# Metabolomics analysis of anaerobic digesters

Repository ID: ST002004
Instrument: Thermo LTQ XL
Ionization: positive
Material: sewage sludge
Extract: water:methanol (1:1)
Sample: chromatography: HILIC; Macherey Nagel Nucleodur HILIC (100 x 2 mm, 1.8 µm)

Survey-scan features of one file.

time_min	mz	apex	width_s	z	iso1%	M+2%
14.51	208.557	2.0e4	35	-	-	-
14.51	164.100	1.9e4	13	-	-	-
14.51	192.544	1.8e4	38	-	-	-
14.51	104.107	1.6e4	37	-	-	-
14.51	324.061	1.3e4	30	-	-	-
14.53	158.012	3.2e5	14	-	-	-
14.53	164.106	1.0e5	5	-	-	-
14.53	200.018	4.1e4	11	-	-	-
14.53	164.080	2.1e4	30	-	-	-
14.53	185.048	1.5e4	4	-	-	-
14.53	200.042	1.4e4	17	-	-	-
14.53	290.512	1.1e4	10	-	-	-
14.53	200.007	1.0e4	9	-	-	-
14.54	79.990	1.1e4	5	-	-	-
14.54	139.998	1.0e4	4	-	-	-
14.56	98.975	5.9e4	18	-	-	-
14.56	83.060	8.5e3	17	-	-	-
14.57	202.027	2.9e4	22	-	-	-
14.57	200.030	2.5e4	8	-	-	-
14.57	164.122	1.7e4	20	-	-	-
14.57	398.976	1.6e4	23	-	-	-
14.57	228.493	1.3e4	25	-	-	-
14.57	297.965	9.1e3	7	-	-	-
14.57	278.054	8.6e3	7	-	-	-
14.57	243.287	7.8e3	16	-	-	-
14.59	164.106	1.2e5	4	-	-	-
14.59	217.049	5.6e4	60	-	-	-
14.59	164.140	2.1e4	20	-	-	-
14.59	192.052	1.9e4	12	-	-	-
14.59	200.064	1.1e4	14	-	-	-
14.60	183.047	5.9e4	25	2	18	-
14.60	124.024	1.1e4	12	-	-	-
14.60	303.067	7.9e3	6	-	-	-
14.62	201.026	2.7e5	56	-	-	-
14.62	256.964	2.5e5	45	-	-	-
14.62	220.021	3.8e4	59	-	-	-
14.62	90.526	2.3e4	23	-	-	-
14.62	200.105	1.5e4	53	-	-	-
14.62	301.984	1.4e4	48	-	-	-
14.62	200.036	9.3e3	4	-	-	-
14.63	356.472	2.2e4	27	-	-	-
14.64	200.019	4.2e4	7	-	-	-
14.64	164.140	2.0e4	15	-	-	-
14.64	199.982	1.1e4	17	-	-	-
14.66	259.060	9.3e3	6	-	-	-
14.67	414.953	8.6e4	25	-	-	-
14.67	354.941	7.9e4	65	-	-	-
14.67	241.049	5.8e4	69	-	-	-
14.67	268.097	4.2e4	5	-	-	-
14.67	377.007	4.0e4	46	-	-	-
14.67	256.947	2.0e4	7	-	-	-
14.67	365.478	1.5e4	12	-	-	-
14.67	260.957	1.5e4	37	-	-	-
14.67	223.010	1.4e4	48	-	-	-
14.67	458.347	9.8e3	9	-	-	-
14.67	158.980	8.8e3	10	-	-	-
14.67	109.076	8.1e3	12	-	-	-
14.69	200.034	1.6e4	13	-	-	-
14.70	81.520	3.6e4	33	-	-	-
14.70	98.000	1.0e4	10	-	-	-
14.70	77.004	7.9e3	7	-	-	-
14.72	139.989	1.2e4	20	-	-	-
14.72	306.264	1.1e4	12	-	-	-
14.73	77.071	2.2e4	60	-	-	-
14.73	355.945	1.0e4	12	-	-	-
14.73	183.548	1.0e4	5	-	-	-
14.75	316.001	6.4e4	65	-	-	-
14.75	241.529	4.1e4	12	-	-	-
14.75	237.979	2.3e4	58	-	-	-
14.75	262.042	1.7e4	31	-	-	-
14.75	463.302	1.6e4	20	-	-	-
14.75	193.143	1.4e4	19	-	-	-
14.75	164.095	1.3e4	12	-	-	-
14.75	222.026	1.2e4	28	-	-	-
14.75	378.010	1.0e4	4	-	-	-
14.75	365.969	9.8e3	14	-	-	-
14.75	208.013	9.8e3	4	-	-	-
14.76	204.016	7.5e4	47	-	-	-
14.76	202.019	2.1e4	46	-	-	-
14.76	269.100	8.2e3	11	-	-	-
14.78	159.015	1.4e4	18	-	-	-
14.78	289.113	1.1e4	20	-	-	-
14.79	164.106	1.1e5	12	-	-	-
14.79	200.018	5.9e4	12	-	-	-
14.79	191.022	1.7e4	27	-	-	-
14.79	320.978	1.4e4	55	-	-	-
14.81	196.952	3.4e5	83	1	4	-
14.81	287.117	1.1e5	30	-	-	-
14.81	200.026	5.5e4	28	-	-	-
14.81	277.478	3.4e4	36	-	-	-
14.81	474.974	3.4e4	33	-	-	-
14.81	317.989	3.2e4	44	-	-	-
14.81	298.994	2.8e4	32	-	-	-
14.81	320.523	1.8e4	21	-	-	-
14.81	158.987	1.6e4	14	-	-	-
14.81	139.992	1.5e4	12	-	-	-
14.81	139.990	1.4e4	36	-	-	-
14.81	185.021	1.3e4	36	-	-	-
14.82	260.044	1.5e5	67	1	10	-
14.82	307.488	3.2e4	11	-	-	-
14.82	165.107	2.3e4	9	-	-	-
14.82	572.942	2.1e4	28	-	-	-
14.82	104.992	1.4e4	18	-	-	-
14.82	449.216	1.3e4	14	-	-	-
14.82	299.987	1.2e4	8	-	-	-
14.84	256.973	8.5e4	83	-	-	-
14.84	147.112	2.6e4	22	-	-	-
14.84	257.968	1.7e4	45	-	-	-
14.84	107.031	1.3e4	19	-	-	-
14.85	338.968	5.6e4	47	-	-	-
14.85	218.996	4.3e4	30	-	-	-
14.85	200.010	1.0e4	19	-	-	-
14.85	160.515	8.7e3	7	-	-	-
14.87	192.052	1.5e4	29	-	-	-
14.87	370.295	1.3e4	8	-	-	-
14.87	256.945	1.2e4	8	-	-	-
14.87	138.938	9.7e3	8	-	-	-
14.88	200.032	2.0e4	10	-	-	-
14.88	177.007	1.9e4	31	-	-	-
14.88	286.120	1.8e4	18	-	-	-
14.88	290.512	1.4e4	20	-	-	-
14.88	203.032	1.0e4	14	-	-	-
14.88	255.941	8.5e3	14	-	-	-
14.90	200.018	5.1e4	12	-	-	-
14.90	358.012	3.2e4	47	-	-	-
14.90	146.094	2.9e4	4	-	-	-
14.90	391.284	1.5e4	16	-	-	-
14.90	162.989	1.2e4	36	-	-	-
14.90	240.015	1.2e4	76	-	-	-
14.90	288.117	1.2e4	28	-	-	-
14.90	98.964	1.1e4	20	-	-	-
14.90	157.999	9.6e3	38	-	-	-
14.90	279.039	9.1e3	21	-	-	-
14.90	99.531	8.3e3	5	-	-	-
14.90	512.931	8.2e3	9	-	-	-
14.91	98.975	4.5e4	7	-	-	-
14.91	112.895	1.6e4	12	-	-	-
14.91	262.042	1.3e4	27	-	-	-
14.91	243.287	1.2e4	51	-	-	-
14.91	473.992	8.4e3	7	-	-	-
14.93	143.994	1.4e4	52	-	-	-
14.94	90.526	2.4e4	12	-	-	-
14.94	102.033	1.7e4	31	-	-	-
14.97	86.517	9.2e3	22	-	-	-
14.99	88.075	1.9e5	68	-	-	-
14.99	101.071	4.1e4	42	-	-	-
14.99	124.086	2.5e4	35	-	-	-
14.99	158.986	2.4e4	29	-	-	-
14.99	259.060	1.1e4	13	-	-	-
14.99	200.035	1.0e4	17	-	-	-
14.99	83.060	9.4e3	45	-	-	-
15.00	158.012	3.5e5	13	-	-	-
15.00	200.018	5.1e4	7	-	-	-
15.00	98.975	4.3e4	6	-	-	-
15.00	286.106	1.4e4	4	-	-	-
15.00	198.483	1.2e4	4	-	-	-
15.01	77.071	2.1e4	13	-	-	-
15.01	435.250	1.8e4	41	-	-	-
15.01	159.999	1.8e4	47	-	-	-
15.01	201.020	1.5e4	34	-	-	-
15.01	99.091	1.1e4	8	-	-	-
15.01	256.955	1.1e4	4	-	-	-
15.01	356.940	9.3e3	10	-	-	-
15.03	278.955	2.2e4	12	-	-	-
15.04	324.061	9.1e3	19	-	-	-
15.06	98.975	7.7e4	4	-	-	-
15.06	256.946	1.4e4	19	-	-	-
15.07	74.096	2.1e5	88	-	-	-
15.07	81.988	4.6e4	66	-	-	-
15.07	326.067	2.2e4	31	-	-	-
15.07	158.001	1.0e4	20	-	-	-
15.09	198.950	2.5e4	7	-	-	-
15.09	175.001	8.4e3	12	-	-	-
15.10	144.982	3.3e4	60	-	-	-
15.10	146.093	2.6e4	30	-	-	-
15.10	256.952	2.5e4	5	-	-	-
15.10	114.091	1.7e4	11	-	-	-
15.10	197.955	1.5e4	9	-	-	-
15.10	100.112	8.8e3	13	-	-	-
15.12	164.104	3.5e4	33	-	-	-
15.12	80.993	1.5e4	12	-	-	-
15.13	305.087	1.9e4	60	-	-	-
15.13	157.997	1.3e4	5	-	-	-
15.13	60.057	1.2e4	29	-	-	-
15.13	222.026	9.6e3	19	-	-	-
15.15	356.472	2.4e4	7	-	-	-
15.15	199.180	1.3e4	42	-	-	-
15.16	164.106	7.1e4	5	-	-	-
15.16	139.991	1.9e4	5	-	-	-
15.16	166.114	1.8e4	35	-	-	-
15.16	98.000	1.1e4	15	-	-	-
15.16	365.478	1.1e4	10	-	-	-
15.16	164.125	1.0e4	17	-	-	-
15.16	232.929	8.7e3	13	-	-	-
15.21	166.106	2.0e5	16	-	-	-
15.21	77.071	2.2e4	9	-	-	-
15.21	256.950	2.2e4	55	-	-	-
15.21	151.096	1.7e4	28	-	-	-
15.21	326.068	1.6e4	9	-	-	-
15.21	523.302	1.2e4	10	-	-	-
